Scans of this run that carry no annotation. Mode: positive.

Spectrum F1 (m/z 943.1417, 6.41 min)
peak_mz	relative abundance
489.043	0.102
487.039	0.175
486.046	0.216
485.041	0.683
484.048	0.133
483.044	0.802
450.066	0.193
449.063	0.442
448.074	0.153
447.066	1.000

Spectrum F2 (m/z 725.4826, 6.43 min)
peak_mz	relative abundance
625.371	0.080
613.363	0.321
612.361	1.000
517.308	0.093
381.218	0.097
376.261	0.176
375.254	0.198
288.159	0.175
263.122	0.154
234.110	0.089

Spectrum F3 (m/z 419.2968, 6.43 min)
peak_mz	relative abundance
417.171	0.708
337.037	0.693
329.928	0.693
329.249	0.769
226.057	0.723
188.916	0.754
163.100	0.815
142.062	1.000
107.082	0.723
100.987	0.800

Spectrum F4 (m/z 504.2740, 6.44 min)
peak_mz	relative abundance
501.402	0.795
434.248	0.680
303.890	0.680
292.229	0.680
279.125	0.654
238.108	0.821
215.095	0.667
192.097	0.987
177.087	0.641
164.105	1.000

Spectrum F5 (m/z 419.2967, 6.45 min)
peak_mz	relative abundance
343.107	0.913
339.937	0.895
297.183	0.965
293.133	1.000
209.150	0.842
192.182	0.807
183.099	0.842
159.122	0.842
143.065	0.807
112.048	0.807

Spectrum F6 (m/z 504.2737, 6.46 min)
peak_mz	relative abundance
353.896	0.810
277.170	1.000
276.174	0.746
243.140	0.746
224.906	0.794
224.119	0.889
219.089	0.921
214.086	0.842
188.069	0.889
153.127	0.746

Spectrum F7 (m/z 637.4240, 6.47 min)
peak_mz	relative abundance
621.549	0.441
528.164	0.409
476.312	1.000
420.657	0.433
377.237	0.835
331.227	0.614
281.227	0.488
234.141	0.409
153.094	0.535
134.100	0.504

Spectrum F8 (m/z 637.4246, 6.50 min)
peak_mz	relative abundance
573.609	0.410
569.323	0.376
430.907	0.329
375.249	1.000
365.179	0.329
346.271	0.356
303.134	0.315
286.302	0.389
265.088	0.416
135.051	0.349

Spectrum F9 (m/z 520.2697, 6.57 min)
peak_mz	relative abundance
476.824	0.766
475.221	0.718
413.221	0.718
396.242	0.703
393.151	0.734
346.274	0.797
234.144	0.734
226.946	1.000
188.047	0.734
163.077	0.687

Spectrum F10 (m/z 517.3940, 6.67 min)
peak_mz	relative abundance
515.345	0.939
515.281	0.939
429.273	0.878
398.197	0.857
365.141	0.857
344.871	1.000
300.986	0.918
270.327	0.898
170.929	0.898
133.104	0.837

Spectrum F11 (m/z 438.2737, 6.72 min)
peak_mz	relative abundance
316.178	0.370
315.174	1.000
238.129	0.167
237.127	0.599
209.135	0.065
181.102	0.059
180.090	0.109
167.087	0.115
159.079	0.073
105.069	0.060

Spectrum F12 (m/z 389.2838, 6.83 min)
peak_mz	relative abundance
387.326	0.677
360.932	0.632
353.862	1.000
350.181	0.632
345.848	0.677
279.171	0.691
275.152	0.677
233.040	0.794
227.039	0.706
169.102	0.735

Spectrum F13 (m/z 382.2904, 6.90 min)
peak_mz	relative abundance
355.910	0.792
343.217	0.727
342.231	0.714
324.170	0.662
317.214	1.000
304.130	0.688
302.080	0.662
271.155	0.675
155.096	0.675
107.965	0.688

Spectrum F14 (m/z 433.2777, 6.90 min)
peak_mz	relative abundance
431.289	0.558
431.193	0.535
384.193	0.593
367.354	0.651
352.240	0.546
346.152	0.535
277.094	0.732
226.955	1.000
224.904	0.593
125.131	0.663

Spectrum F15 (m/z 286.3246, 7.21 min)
peak_mz	relative abundance
284.332	1.000
284.294	0.418
258.161	0.284
234.193	0.263
233.071	0.351
220.934	0.356
198.227	0.242
191.177	0.232
189.086	0.227
186.085	0.227

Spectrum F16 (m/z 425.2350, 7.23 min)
peak_mz	relative abundance
408.339	0.795
381.805	0.726
365.200	1.000
363.880	0.712
326.050	0.767
288.919	0.795
288.888	0.754
282.142	0.822
177.162	0.808
133.099	0.671

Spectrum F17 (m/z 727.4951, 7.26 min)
peak_mz	relative abundance
664.357	0.160
627.410	0.158
615.384	0.445
614.374	1.000
504.264	0.204
454.918	0.149
376.320	0.149
312.256	0.215
290.172	0.168
235.108	0.217

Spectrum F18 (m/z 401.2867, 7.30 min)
peak_mz	relative abundance
399.309	1.000
399.215	0.376
362.935	0.350
329.163	0.331
299.211	0.331
295.183	0.350
234.090	0.662
217.029	0.510
185.082	0.331
129.027	0.350

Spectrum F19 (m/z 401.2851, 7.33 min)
peak_mz	relative abundance
399.313	1.000
376.311	0.632
346.078	0.598
286.269	0.563
234.091	0.724
217.032	0.644
189.129	0.540
171.122	0.563
135.067	0.632
112.090	0.540

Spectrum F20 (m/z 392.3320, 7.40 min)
peak_mz	relative abundance
390.271	0.306
375.304	0.269
374.300	0.660
290.210	0.383
250.177	0.937
236.163	0.229
222.177	0.483
221.174	1.000
164.103	0.343
137.079	0.211

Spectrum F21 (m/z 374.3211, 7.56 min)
peak_mz	relative abundance
340.179	0.837
309.179	0.855
307.205	0.927
294.937	0.855
277.213	0.873
274.968	1.000
256.249	0.891
211.022	0.873
198.785	0.855
157.105	0.855

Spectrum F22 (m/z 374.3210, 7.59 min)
peak_mz	relative abundance
372.234	0.450
307.178	0.433
293.200	0.425
258.187	0.433
251.095	0.442
249.128	0.542
207.987	1.000
135.116	0.500
121.090	0.408
97.016	0.467

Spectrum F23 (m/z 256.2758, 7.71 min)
peak_mz	relative abundance
230.979	0.787
228.156	1.000
219.206	0.738
209.113	0.656
199.175	0.656
190.080	0.934
189.165	0.721
144.143	0.836
121.097	0.656
116.110	0.836

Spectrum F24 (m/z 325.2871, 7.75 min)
peak_mz	relative abundance
322.396	1.000
322.263	0.813
316.183	0.797
307.761	0.797
306.233	0.938
285.272	0.766
261.070	0.766
225.125	0.969
128.173	0.844
97.095	0.813

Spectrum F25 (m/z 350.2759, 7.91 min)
peak_mz	relative abundance
347.253	0.654
314.148	0.757
313.201	0.757
288.185	0.641
268.163	0.679
243.155	0.641
239.237	1.000
231.145	0.911
161.140	0.782
159.006	0.628

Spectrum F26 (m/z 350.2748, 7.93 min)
peak_mz	relative abundance
348.180	0.785
334.888	0.708
331.287	0.677
295.196	0.892
279.973	0.908
253.114	0.723
235.156	1.000
196.209	0.708
165.160	0.677
111.114	0.785

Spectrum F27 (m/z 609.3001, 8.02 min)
peak_mz	relative abundance
592.271	0.290
591.256	0.351
551.250	0.630
550.259	1.000
549.251	0.420
531.238	0.657
494.267	0.439
485.236	0.416
476.220	0.332
475.216	0.313

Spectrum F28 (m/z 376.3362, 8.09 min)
peak_mz	relative abundance
374.250	1.000
361.267	0.435
338.255	0.407
308.844	0.546
302.248	0.444
297.939	0.435
293.176	0.389
266.136	0.463
261.864	0.463
238.913	0.426

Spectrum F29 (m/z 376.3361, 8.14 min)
peak_mz	relative abundance
374.334	0.236
374.248	1.000
361.306	0.193
337.117	0.193
313.671	0.189
291.875	0.231
255.240	0.222
239.926	0.226
228.776	0.325
161.096	0.184

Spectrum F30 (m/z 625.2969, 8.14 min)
peak_mz	relative abundance
547.233	0.435
539.253	0.495
538.257	1.000
537.242	0.425
521.249	0.432
503.240	0.411
466.234	0.376
465.234	0.836
452.221	0.474
451.213	0.488

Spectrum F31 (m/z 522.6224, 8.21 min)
peak_mz	relative abundance
518.812	1.000
516.579	0.831
502.871	0.729
499.498	0.746
490.307	0.814
476.763	0.729
417.716	0.729
377.281	0.831
234.888	0.831
128.962	0.746

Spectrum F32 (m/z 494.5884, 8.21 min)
peak_mz	relative abundance
480.407	0.830
429.232	0.943
417.155	0.868
387.116	0.849
315.182	1.000
288.922	0.830
283.166	1.000
226.956	0.811
181.024	0.811
158.974	0.924

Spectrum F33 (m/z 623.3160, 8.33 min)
peak_mz	relative abundance
605.280	0.706
551.271	0.790
550.259	0.775
549.247	0.628
538.252	0.759
533.251	0.613
531.237	1.000
503.245	0.961
476.219	0.620
463.220	0.651

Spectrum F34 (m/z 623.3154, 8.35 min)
peak_mz	relative abundance
606.288	0.394
605.282	0.663
559.229	0.640
551.265	0.988
550.258	0.657
549.267	0.429
532.247	0.480
531.242	1.000
503.245	0.457
476.213	0.412

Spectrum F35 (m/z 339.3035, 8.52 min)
peak_mz	relative abundance
337.103	1.000
336.781	0.333
314.122	0.231
309.193	0.328
281.851	0.247
249.911	0.242
204.189	0.274
193.196	0.253
166.095	0.306
131.009	0.242

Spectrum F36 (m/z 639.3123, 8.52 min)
peak_mz	relative abundance
565.250	0.535
538.256	1.000
523.240	0.377
521.248	0.433
493.256	0.353
493.221	0.417
492.268	0.318
466.232	0.452
453.221	0.326
451.209	0.265

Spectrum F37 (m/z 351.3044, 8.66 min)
peak_mz	relative abundance
349.186	0.324
335.293	0.414
334.313	0.365
333.279	1.000
327.187	0.407
311.294	0.469
309.137	0.317
293.277	0.379
275.268	0.359
97.067	0.331

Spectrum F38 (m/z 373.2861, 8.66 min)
peak_mz	relative abundance
371.197	0.776
354.372	0.776
348.172	0.878
329.838	0.836
315.185	0.898
279.264	0.959
261.198	0.919
238.907	0.919
170.926	0.796
133.072	1.000

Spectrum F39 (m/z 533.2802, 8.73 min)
peak_mz	relative abundance
531.258	0.212
516.245	0.685
515.245	1.000
505.260	0.411
500.214	0.308
487.261	0.209
485.200	0.192
477.268	0.381
461.259	0.185
119.084	0.189

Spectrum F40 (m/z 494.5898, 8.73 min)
peak_mz	relative abundance
491.287	0.700
486.763	0.717
452.248	0.700
413.271	0.750
349.136	0.783
295.194	0.916
270.240	0.767
234.187	1.000
140.973	0.916
104.068	0.817

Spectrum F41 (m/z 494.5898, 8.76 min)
peak_mz	relative abundance
492.551	0.724
473.103	0.671
434.294	0.619
358.370	0.697
339.200	0.605
309.169	0.750
293.094	0.697
288.920	0.803
242.282	1.000
185.136	0.842

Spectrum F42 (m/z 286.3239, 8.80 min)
peak_mz	relative abundance
284.326	0.263
284.294	1.000
284.221	0.232
268.295	0.321
267.215	0.210
239.193	0.210
225.169	0.205
220.937	0.237
166.170	0.246
123.116	0.228

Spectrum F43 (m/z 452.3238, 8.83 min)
peak_mz	relative abundance
438.343	0.470
432.715	0.520
426.333	1.000
424.315	0.714
382.300	0.520
354.811	0.439
273.906	0.459
269.877	0.592
245.143	0.490
131.052	0.530

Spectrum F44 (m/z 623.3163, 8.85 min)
peak_mz	relative abundance
605.266	0.588
560.244	1.000
551.266	0.697
549.253	0.735
531.237	0.834
515.246	0.814
500.223	0.510
478.231	0.725
250.185	0.549
147.114	0.481

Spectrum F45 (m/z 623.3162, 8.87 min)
peak_mz	relative abundance
605.272	1.000
559.228	0.939
534.177	0.679
531.241	0.939
503.245	1.000
494.276	0.667
486.853	0.704
447.195	0.679
422.246	0.667
404.340	0.655

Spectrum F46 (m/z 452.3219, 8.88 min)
peak_mz	relative abundance
450.742	0.486
450.310	0.523
426.333	1.000
419.238	0.383
337.245	0.411
333.280	0.393
211.077	0.383
191.083	0.374
165.905	0.551
144.061	0.448

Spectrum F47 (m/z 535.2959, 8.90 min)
peak_mz	relative abundance
533.255	1.000
515.247	0.318
507.272	0.218
500.216	0.275
485.201	0.151
459.261	0.195
447.218	0.298
436.255	0.172
435.258	0.314
434.248	0.245

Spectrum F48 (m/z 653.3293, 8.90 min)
peak_mz	relative abundance
553.273	0.391
552.271	1.000
551.264	0.564
548.239	0.237
537.247	0.304
524.243	0.218
523.223	0.246
493.259	0.222
480.236	0.244
479.239	0.380

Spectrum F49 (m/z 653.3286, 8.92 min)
peak_mz	relative abundance
579.255	0.302
553.278	0.486
552.272	1.000
551.267	0.430
548.242	0.204
547.236	0.210
537.251	0.612
494.261	0.257
493.258	0.402
479.245	0.418

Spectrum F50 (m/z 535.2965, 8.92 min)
peak_mz	relative abundance
533.255	1.000
515.242	0.272
508.275	0.265
507.281	0.450
506.224	0.272
500.218	0.319
461.236	0.265
448.222	0.200
447.219	0.497
435.255	0.584

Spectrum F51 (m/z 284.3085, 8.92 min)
peak_mz	relative abundance
268.303	0.780
265.215	0.800
247.175	0.740
237.902	0.720
228.093	0.700
197.130	0.920
197.024	0.720
165.161	1.000
135.079	0.920
102.090	0.780

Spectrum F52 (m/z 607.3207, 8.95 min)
peak_mz	relative abundance
537.274	0.437
536.284	0.523
535.264	1.000
534.261	0.523
533.251	0.828
520.232	0.484
487.250	0.391
447.213	0.461
404.846	0.461
353.257	0.375

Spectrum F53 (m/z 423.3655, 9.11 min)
peak_mz	relative abundance
406.657	0.283
385.215	0.214
338.120	0.254
313.199	0.220
296.830	0.231
288.921	1.000
262.815	0.220
259.080	0.208
173.161	0.254
146.983	0.225

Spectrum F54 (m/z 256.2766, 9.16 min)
peak_mz	relative abundance
238.250	1.000
237.178	0.447
228.226	0.470
227.145	0.670
215.884	0.470
203.979	0.659
178.981	0.459
99.054	0.612

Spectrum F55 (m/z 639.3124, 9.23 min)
peak_mz	relative abundance
579.248	0.833
561.242	0.551
552.267	0.993
537.250	0.710
535.269	1.000
507.282	0.450
504.244	0.450
503.248	0.631
465.232	0.493
447.256	0.500

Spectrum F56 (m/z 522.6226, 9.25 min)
peak_mz	relative abundance
520.565	1.000
519.686	0.231
519.083	0.245
515.232	0.245
489.324	0.227
440.913	0.231
330.937	0.236
330.113	0.282
270.312	0.421
225.058	0.255

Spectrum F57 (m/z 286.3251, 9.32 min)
peak_mz	relative abundance
284.291	1.000
256.267	0.328
255.176	0.237
245.884	0.322
218.879	0.254
209.965	0.260
170.198	0.260
166.971	0.237
141.162	0.249
135.005	0.254

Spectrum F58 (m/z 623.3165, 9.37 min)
peak_mz	relative abundance
605.281	0.387
574.273	0.447
573.254	0.660
564.259	0.533
549.972	0.380
546.253	0.814
545.257	0.767
535.268	1.000
499.220	0.460
419.951	0.380

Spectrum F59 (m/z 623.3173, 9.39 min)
peak_mz	relative abundance
605.268	1.000
573.254	0.547
550.253	0.422
546.257	0.968
545.254	0.851
535.260	0.671
500.223	0.414
422.255	0.484
362.939	0.398
356.920	0.406

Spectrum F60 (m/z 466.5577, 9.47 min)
peak_mz	relative abundance
464.292	0.814
463.293	0.848
463.260	0.763
457.320	1.000
427.317	0.983
326.198	0.949
298.348	0.780
243.292	0.763
216.929	0.814
131.089	0.830

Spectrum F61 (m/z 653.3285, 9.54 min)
peak_mz	relative abundance
579.252	0.661
553.280	0.730
552.274	0.722
551.260	1.000
549.286	0.654
537.249	0.617
536.268	0.759
535.267	0.759
503.240	0.872
466.238	0.571

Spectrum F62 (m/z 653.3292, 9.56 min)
peak_mz	relative abundance
594.272	0.431
593.271	0.596
575.270	0.497
566.289	1.000
552.273	0.431
550.290	0.450
549.292	0.462
475.220	0.382
466.233	0.483
465.228	0.720

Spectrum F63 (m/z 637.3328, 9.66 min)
peak_mz	relative abundance
620.291	0.197
619.289	0.509
587.264	0.390
578.287	0.176
560.274	0.409
559.269	1.000
549.280	0.244
503.240	0.222
476.220	0.211
362.926	0.230

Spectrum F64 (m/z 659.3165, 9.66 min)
peak_mz	relative abundance
657.359	0.637
627.249	0.747
621.426	0.571
600.265	0.593
599.266	1.000
571.233	0.648
566.283	0.769
555.240	0.571
483.218	0.890
226.952	0.835

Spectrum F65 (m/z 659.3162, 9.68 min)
peak_mz	relative abundance
613.242	0.298
601.261	0.344
600.262	0.467
599.262	1.000
586.271	0.272
559.241	0.318
537.221	0.354
481.415	0.277
283.152	0.298
158.969	0.344

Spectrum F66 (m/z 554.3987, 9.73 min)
peak_mz	relative abundance
552.368	0.667
551.894	0.532
551.842	0.542
551.628	1.000
551.353	0.584
550.616	0.604
543.384	0.573
425.311	0.563
226.955	0.646
166.093	0.573

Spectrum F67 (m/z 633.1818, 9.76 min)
peak_mz	relative abundance
619.293	0.400
587.266	0.472
577.276	0.149
559.266	1.000
549.286	0.197
545.254	0.304
503.242	0.164
430.912	0.205
362.926	0.386
158.960	0.335

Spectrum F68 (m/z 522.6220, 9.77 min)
peak_mz	relative abundance
520.579	1.000
388.848	0.338
320.869	0.396
320.764	0.266
290.952	0.261
270.316	0.589
258.267	0.275
232.127	0.430
226.951	0.415
184.886	0.435

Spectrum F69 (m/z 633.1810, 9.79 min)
peak_mz	relative abundance
619.297	0.540
587.252	0.404
559.267	1.000
549.283	0.370
531.239	0.317
430.909	0.581
421.236	0.302
362.932	0.596
226.955	0.404
158.963	0.340

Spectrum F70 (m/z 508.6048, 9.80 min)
peak_mz	relative abundance
506.522	0.687
490.527	1.000
306.226	0.776
271.313	0.672
257.308	0.731
235.294	0.687
186.117	0.851
163.110	0.702
150.139	0.806
144.078	0.776

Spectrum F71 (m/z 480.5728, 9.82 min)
peak_mz	relative abundance
478.538	0.870
467.264	0.778
464.510	0.741
436.112	0.759
409.298	0.945
316.158	0.723
301.173	0.704
275.156	0.704
256.294	1.000
242.286	0.870

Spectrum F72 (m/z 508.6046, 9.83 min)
peak_mz	relative abundance
494.564	0.750
440.166	0.750
390.381	0.833
286.309	0.717
284.333	1.000
284.298	0.867
270.329	0.750
246.119	0.900
111.119	0.800
102.088	0.800

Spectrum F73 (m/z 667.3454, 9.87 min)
peak_mz	relative abundance
649.299	0.602
593.272	0.464
576.276	0.464
567.290	0.459
566.287	1.000
549.288	0.469
521.286	0.505
503.248	0.658
465.227	0.428
226.956	0.541

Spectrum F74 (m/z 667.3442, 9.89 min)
peak_mz	relative abundance
649.310	0.542
594.279	0.599
575.266	0.702
567.288	0.702
566.288	1.000
550.293	0.752
549.278	0.839
521.297	0.370
504.251	0.538
503.243	0.381

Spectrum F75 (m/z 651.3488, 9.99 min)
peak_mz	relative abundance
649.451	0.165
633.310	0.198
587.262	0.275
560.272	0.306
559.272	1.000
549.291	0.191
503.241	0.158
423.254	0.136
379.920	0.128
226.951	0.159

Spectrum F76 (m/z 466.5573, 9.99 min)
peak_mz	relative abundance
433.113	0.866
422.440	0.800
408.313	0.866
399.195	0.800
332.820	1.000
271.320	1.000
259.086	0.800
242.289	0.778
226.948	0.844
143.058	0.978

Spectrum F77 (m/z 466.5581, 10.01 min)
peak_mz	relative abundance
460.137	0.652
370.178	0.841
352.797	1.000
304.859	0.667
270.326	0.754
226.951	0.826
226.069	0.739
214.249	0.667
175.091	0.623
125.945	0.826

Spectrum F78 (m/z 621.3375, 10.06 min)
peak_mz	relative abundance
593.271	0.675
561.288	1.000
558.539	0.325
487.246	0.595
483.886	0.313
461.236	0.325
405.264	0.313
362.314	0.319
340.351	0.448
135.007	0.356

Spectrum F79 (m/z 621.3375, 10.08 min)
peak_mz	relative abundance
619.434	0.542
562.287	0.711
561.285	1.000
547.265	0.472
461.232	0.528
459.216	0.415
226.952	0.549
220.940	0.422
216.141	0.408
146.118	0.634

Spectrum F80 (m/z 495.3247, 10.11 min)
peak_mz	relative abundance
493.560	0.250
493.326	0.202
414.910	0.202
361.331	0.345
282.102	0.198
242.281	0.230
240.284	0.222
227.955	0.322
226.950	1.000
158.966	0.829

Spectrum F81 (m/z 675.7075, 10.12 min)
peak_mz	relative abundance
673.299	0.147
605.417	0.057
340.349	0.090
339.344	0.216
338.341	1.000
337.101	0.067
321.311	0.072
303.303	0.116
237.227	0.059
114.091	0.082

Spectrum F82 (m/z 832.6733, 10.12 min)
peak_mz	relative abundance
566.894	0.099
499.385	0.094
499.329	0.123
496.303	0.531
495.302	1.000
494.564	0.226
396.789	0.096
375.821	0.105
226.954	0.160
216.918	0.099

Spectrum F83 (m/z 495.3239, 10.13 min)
peak_mz	relative abundance
493.551	0.129
492.547	0.190
475.329	0.107
362.928	0.232
360.318	0.105
294.940	0.206
255.285	0.103
242.277	0.131
226.951	1.000
158.962	0.226

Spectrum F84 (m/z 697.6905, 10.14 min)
peak_mz	relative abundance
424.901	0.085
362.341	0.056
361.327	0.434
360.846	0.062
360.322	1.000
360.210	0.050
357.816	0.063
311.297	0.054
226.948	0.173
158.963	0.052

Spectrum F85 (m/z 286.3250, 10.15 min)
peak_mz	relative abundance
284.295	1.000
244.270	0.049
217.108	0.053
201.946	0.056
184.124	0.053
184.102	0.049
183.010	0.052
157.112	0.050
129.843	0.061
125.833	0.083

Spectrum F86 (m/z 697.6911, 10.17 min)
peak_mz	relative abundance
694.379	0.109
498.911	0.113
363.325	0.216
361.331	0.282
360.322	1.000
358.173	0.101
326.884	0.101
239.245	0.107
226.997	0.109
226.949	0.327

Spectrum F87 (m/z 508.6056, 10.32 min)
peak_mz	relative abundance
492.558	0.953
398.107	0.890
361.201	0.687
271.340	0.718
270.310	0.718
257.267	0.750
256.265	0.718
224.928	1.000
197.835	0.687
141.089	0.890

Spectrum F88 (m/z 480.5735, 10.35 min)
peak_mz	relative abundance
477.276	1.000
453.027	0.861
411.233	0.977
370.964	0.837
270.970	0.837
265.973	0.907
257.305	0.954
256.303	1.000
240.259	0.861
158.961	0.861

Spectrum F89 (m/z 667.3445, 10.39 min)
peak_mz	relative abundance
635.298	0.357
594.279	0.640
593.275	0.919
576.284	0.459
549.284	0.443
503.238	0.459
480.245	0.537
465.226	0.451
362.922	0.336
226.950	1.000

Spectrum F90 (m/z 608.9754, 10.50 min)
peak_mz	relative abundance
606.515	0.535
591.327	0.582
490.990	0.570
282.326	0.604
238.907	0.512
226.942	0.849
201.042	0.604
188.842	0.500
129.986	1.000
100.118	0.616

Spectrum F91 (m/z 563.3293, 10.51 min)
peak_mz	relative abundance
561.396	0.424
507.280	0.290
448.216	0.261
447.215	0.273
435.262	0.326
430.914	0.939
362.927	1.000
294.934	0.767
226.951	0.800
158.964	0.347

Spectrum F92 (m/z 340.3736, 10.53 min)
peak_mz	relative abundance
338.336	1.000
338.107	0.664
319.967	0.343
297.973	0.292
273.146	0.270
268.254	0.285
219.216	0.307
158.966	0.307
142.122	0.270
106.104	0.321

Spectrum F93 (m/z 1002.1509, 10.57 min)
peak_mz	relative abundance
817.839	0.122
496.566	0.162
495.567	0.509
494.565	1.000
492.393	0.176
430.915	0.167
388.848	0.171
313.136	0.113
306.906	0.120
226.952	0.216

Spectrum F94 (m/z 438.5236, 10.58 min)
peak_mz	relative abundance
436.488	0.705
435.364	0.452
404.905	0.496
371.164	1.000
301.162	0.400
261.900	0.470
254.198	0.435
242.291	0.774
226.952	0.452
158.986	0.531

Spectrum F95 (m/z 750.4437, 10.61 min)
peak_mz	relative abundance
746.834	0.068
713.386	0.098
712.382	0.237
711.380	0.540
710.383	0.527
709.378	1.000
694.360	0.063
430.915	0.062
226.951	0.119
158.964	0.078

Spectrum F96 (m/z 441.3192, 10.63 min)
peak_mz	relative abundance
439.506	0.621
438.504	1.000
438.448	0.049
372.162	0.055
306.892	0.074
240.896	0.045
215.255	0.046
201.039	0.055
158.963	0.087
118.962	0.046

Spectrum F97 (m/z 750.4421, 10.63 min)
peak_mz	relative abundance
713.385	0.118
712.384	0.195
711.383	0.486
710.382	0.522
709.380	1.000
696.353	0.051
694.346	0.059
654.317	0.053
226.951	0.104
158.964	0.070

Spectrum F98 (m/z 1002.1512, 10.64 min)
peak_mz	relative abundance
998.718	0.117
940.821	0.099
496.568	0.253
495.566	0.654
494.569	1.000
430.896	0.166
420.888	0.109
362.925	0.154
240.235	0.091
226.952	0.419

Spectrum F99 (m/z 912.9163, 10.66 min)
peak_mz	relative abundance
551.252	0.064
496.576	0.097
495.565	0.403
494.565	1.000
430.909	0.063
397.876	0.056
336.928	0.060
228.961	0.055
226.951	0.287
158.962	0.068

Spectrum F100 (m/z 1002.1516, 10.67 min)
peak_mz	relative abundance
926.926	0.126
702.853	0.174
522.591	0.117
496.577	0.198
495.567	0.715
494.565	1.000
456.839	0.122
362.930	0.139
226.954	0.193
158.966	0.130

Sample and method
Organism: Cyanobacteria
MS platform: maXis
Preparation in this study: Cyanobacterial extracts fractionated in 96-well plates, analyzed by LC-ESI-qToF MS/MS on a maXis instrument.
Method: LC-ESI-qToF MS/MS, maXis
Dataset: Cyanobacteria
Repository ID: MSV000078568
